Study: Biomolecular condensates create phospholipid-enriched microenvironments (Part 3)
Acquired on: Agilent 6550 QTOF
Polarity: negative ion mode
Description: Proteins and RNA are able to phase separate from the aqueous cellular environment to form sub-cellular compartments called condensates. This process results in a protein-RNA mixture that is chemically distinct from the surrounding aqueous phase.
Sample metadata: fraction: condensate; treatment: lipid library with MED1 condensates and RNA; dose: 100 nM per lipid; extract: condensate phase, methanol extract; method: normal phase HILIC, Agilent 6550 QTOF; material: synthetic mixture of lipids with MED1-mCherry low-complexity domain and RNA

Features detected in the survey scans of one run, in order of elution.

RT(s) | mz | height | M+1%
1542 | 139.997 | 5.2e3 | -
1542 | 352.032 | 4.9e3 | -
1542 | 372.166 | 4.6e3 | -
1543 | 266.017 | 4.1e4 | -
1543 | 354.031 | 1.6e4 | -
1543 | 269.008 | 8.3e3 | -
1543 | 679.108 | 6.3e3 | -
1543 | 278.034 | 5.7e3 | -
1543 | 440.993 | 5.5e3 | -
1543 | 369.000 | 4.9e3 | -
1543 | 323.004 | 4.7e3 | -
1543 | 447.039 | 4.1e3 | -
1543 | 321.001 | 4.0e3 | -
1543 | 234.082 | 4.0e3 | -
1543 | 280.987 | 3.8e3 | -
1544 | 265.026 | 1.6e4 | -
1544 | 235.041 | 1.1e4 | -
1544 | 224.008 | 8.3e3 | -
1544 | 280.039 | 4.6e3 | -
1544 | 665.093 | 4.2e3 | -
1544 | 717.064 | 4.0e3 | -
1544 | 209.025 | 4.0e3 | -
1545 | 233.044 | 3.1e4 | -
1545 | 42.002 | 1.8e4 | -
1545 | 127.002 | 8.8e3 | -
1545 | 251.009 | 7.5e3 | -
1545 | 202.038 | 5.4e3 | -
1545 | 206.049 | 3.4e3 | -
1546 | 285.045 | 4.5e3 | -
1546 | 220.101 | 4.1e3 | -
1547 | 237.035 | 1.6e4 | -
1547 | 407.163 | 7.2e3 | -
1547 | 413.199 | 5.5e3 | -
1547 | 146.014 | 4.9e3 | -
1547 | 177.055 | 4.6e3 | -
1548 | 191.035 | 1.3e4 | -
1548 | 267.158 | 5.1e3 | -
1548 | 484.202 | 4.7e3 | -
1548 | 755.019 | 3.7e3 | -
1549 | 436.979 | 1.2e4 | -
